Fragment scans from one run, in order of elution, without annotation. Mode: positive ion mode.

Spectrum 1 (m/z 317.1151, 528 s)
98.9810 11
196.9844 22
256.9686 130
275.1418 70
282.2612 18
317.1167 999

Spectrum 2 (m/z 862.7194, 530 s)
545.4574 61
547.4713 94
549.4946 20
563.4730 25
573.4896 140
575.5001 113
576.5057 13
577.5168 17
601.5168 37
809.7009 25
827.7076 317
845.7232 59
862.7262 999

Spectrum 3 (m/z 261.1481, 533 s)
79.0548 66
98.9741 999
99.9797 322
139.9952 131
140.0063 284
141.0093 175
141.0366 44
141.0450 88
142.0340 176
158.9935 349
159.0241 90
159.0366 140
159.0549 47
160.0006 327
160.0306 374
174.1314 49
201.0573 549
226.1795 167

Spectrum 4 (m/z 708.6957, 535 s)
59.0632 61
409.3322 999
603.5355 636
691.5859 42

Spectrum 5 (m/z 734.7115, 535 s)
59.0627 67
184.0724 77
409.3371 14
435.3479 15
437.3673 18
463.3764 58
491.4068 45
493.4162 15
519.4443 35
547.4661 34
573.4863 12
609.2479 15
615.6141 18
615.6390 27
632.6371 27
633.6401 113
658.6406 16
658.6625 16
699.6022 13
699.6284 18
717.6057 16
734.7116 999

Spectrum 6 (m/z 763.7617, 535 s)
59.0617 38
88.1123 237
101.1050 20
184.0712 39
185.0757 14
264.2749 17
292.2994 15
447.3270 84
578.5258 30
578.5381 18
632.6514 19
655.5797 16
658.6617 149
676.6428 37
676.6802 52
685.5526 13
703.5775 13
715.5672 30
745.5227 15
745.5652 30
761.3148 24
763.7660 999

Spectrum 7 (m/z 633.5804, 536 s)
252.2670 91
253.2713 68
264.2679 999
265.2712 718
282.2794 128
283.2831 106
603.6281 100
615.6244 413

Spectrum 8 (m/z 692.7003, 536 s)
59.0626 64
289.2478 32
301.1392 172
302.1467 92
317.2832 27
341.3044 147
369.3315 101
391.3207 126
413.2675 369
414.2690 543
577.5279 37
657.5818 294
674.6677 71
675.5869 132
675.6320 23
692.7003 999

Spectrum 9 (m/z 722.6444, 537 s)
135.1172 19
149.1320 16
163.1483 16
177.1635 32
203.1794 25
217.1939 19
229.1932 17
245.1891 50
273.2179 17
339.2878 48
340.2938 82
341.2942 40
405.3528 28
421.3684 27
422.3692 71
423.3623 380
687.6179 301
705.4901 40
705.6198 97
722.6462 999

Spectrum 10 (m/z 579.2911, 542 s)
301.1414 999
579.2925 181

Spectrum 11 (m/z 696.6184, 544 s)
310.3012 10
369.3488 41
383.3084 10
395.3155 21
396.3520 12
397.3344 120
409.3354 33
411.3454 14
423.3512 93
425.3496 12
425.3753 14
563.4976 15
577.5218 104
581.5407 50
591.5295 55
591.5504 23
660.5971 17
660.6710 13
661.6052 165
678.6736 145
679.6097 50
696.6181 999

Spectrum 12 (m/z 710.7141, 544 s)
59.0621 80
340.2962 10
341.2929 12
369.3520 18
409.3315 12
410.3354 10
410.3648 19
411.3382 23
411.3627 20
423.3666 22
439.3781 30
451.3716 9
465.3925 15
467.4128 15
493.4221 63
521.4586 21
563.4938 9
605.5339 22
652.6674 12
665.6489 14
675.6115 139
710.7106 999

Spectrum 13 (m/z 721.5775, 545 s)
424.3820 47
686.6128 999
704.6246 169
721.5754 292

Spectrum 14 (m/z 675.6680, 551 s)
360.3533 268
640.6288 999
675.6660 119

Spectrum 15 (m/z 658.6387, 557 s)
360.3507 141
640.6292 999
658.6422 236

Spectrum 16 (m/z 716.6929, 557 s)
59.0629 999
369.3405 83
503.2935 129
511.3986 98
575.4954 915
575.5379 69
681.4990 150
698.6916 190
699.5673 76
699.5839 209
699.6162 699
701.6382 343

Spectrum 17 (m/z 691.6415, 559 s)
301.1411 325
409.3820 54
413.2669 999

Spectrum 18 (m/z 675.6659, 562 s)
360.3515 142
640.6282 999
675.6609 171

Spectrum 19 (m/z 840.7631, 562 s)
521.4572 63
549.4858 720
551.5028 999
566.4828 46
567.4931 74
579.5232 73
805.7305 97
823.7360 199
840.7523 890

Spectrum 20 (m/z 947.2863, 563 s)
59.0626 29
911.8182 11
929.7791 5
944.2573 10
944.7721 7
947.2823 999

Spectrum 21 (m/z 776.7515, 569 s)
266.2838 18
284.2940 29
477.3922 57
479.4116 43
491.4071 22
493.4260 17
494.4933 113
504.5132 29
505.4242 89
507.4391 91
512.5022 43
519.4396 34
520.5091 26
522.5249 301
533.4559 50
538.5231 19
540.5342 124
545.4550 30
547.4708 34
561.4880 28
758.7388 164
776.7415 999

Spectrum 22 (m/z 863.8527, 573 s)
88.1118 63
225.1817 45
339.2881 43
549.4844 43
550.4929 90
563.4662 237
564.4667 442
565.4863 47
575.4991 46
576.5087 61
577.5193 98
578.5239 66
591.5379 106
603.5295 489
604.5350 999
758.7339 46
846.7310 98
863.8458 554

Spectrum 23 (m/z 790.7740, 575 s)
491.4092 438
493.4252 199
519.4407 999
521.4535 68
545.4569 62
547.4719 790
549.4871 88
573.4879 141
575.5032 295
773.6635 99

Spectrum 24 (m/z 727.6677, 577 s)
340.2993 17
426.3997 19
427.4041 29
428.4105 23
439.3740 20
440.3829 16
453.3954 80
454.4020 85
467.4101 54
468.4106 89
481.4283 71
482.4315 157
495.4380 24
496.4412 69
509.4571 43
510.4646 120
523.4717 28
524.4766 94
538.4905 47
686.4342 16
692.6542 193
727.6636 999

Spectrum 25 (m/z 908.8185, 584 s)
563.4985 101
575.5012 62
577.5139 147
579.5294 69
589.5178 137
591.5338 999
593.5483 116
603.5309 356
604.5382 103
605.5476 245
608.5150 43
609.5156 45
609.5480 42
617.5506 87
619.5685 136
873.7866 290
891.7953 257

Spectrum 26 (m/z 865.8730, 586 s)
88.1129 495
521.4557 999
522.5266 186
549.4821 240
550.4734 195
550.5021 338
552.5008 206
565.4899 385
566.4722 209
566.4920 395
576.5011 194
577.5177 450
578.5216 872
592.4922 522
606.5417 226
621.4995 185
649.5235 189
778.7609 194
783.6522 411
805.6079 376
806.7864 235
848.7529 275

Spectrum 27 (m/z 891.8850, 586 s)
88.1127 158
522.5245 24
545.4551 18
546.4584 27
574.4919 12
576.5018 16
577.5187 47
578.5191 85
591.5008 47
592.4987 92
593.5154 14
603.5297 42
604.5408 94
618.5192 35
619.5346 18
620.4845 13
621.4861 15
622.4838 23
804.7778 118
809.6700 19
874.7542 55
891.8799 999

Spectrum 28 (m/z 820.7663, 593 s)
519.4410 207
520.4446 579
521.4487 612
522.4597 203
523.4631 197
547.4717 336
548.4755 922
549.4782 999
574.4904 90
575.4993 234
576.5071 434
577.5104 570
602.5223 73
603.5278 135
604.5378 91
605.5414 144
803.7036 195

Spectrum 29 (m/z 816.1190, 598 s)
184.0742 83
233.1905 74
250.2567 80
313.2767 70
516.5164 185
517.4197 101
543.4374 42
545.4447 113
547.4710 999
549.4852 41
549.4964 66
573.4719 52
573.4957 47
799.7123 102
811.6691 269

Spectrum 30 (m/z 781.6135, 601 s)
197.0812 170
481.4250 120
482.4222 171
495.4395 93
496.4471 92
507.4398 238
508.4427 451
509.4608 215
510.4569 394
521.4579 192
522.4563 359
523.4706 122
524.4769 302
535.4733 192
536.4781 449
537.4918 192
538.4907 482
549.4774 90
550.4922 190
552.5083 205
564.5065 188
781.6030 999

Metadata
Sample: method: positive mode QTOF lipidomics; run type: pooled QC
Project: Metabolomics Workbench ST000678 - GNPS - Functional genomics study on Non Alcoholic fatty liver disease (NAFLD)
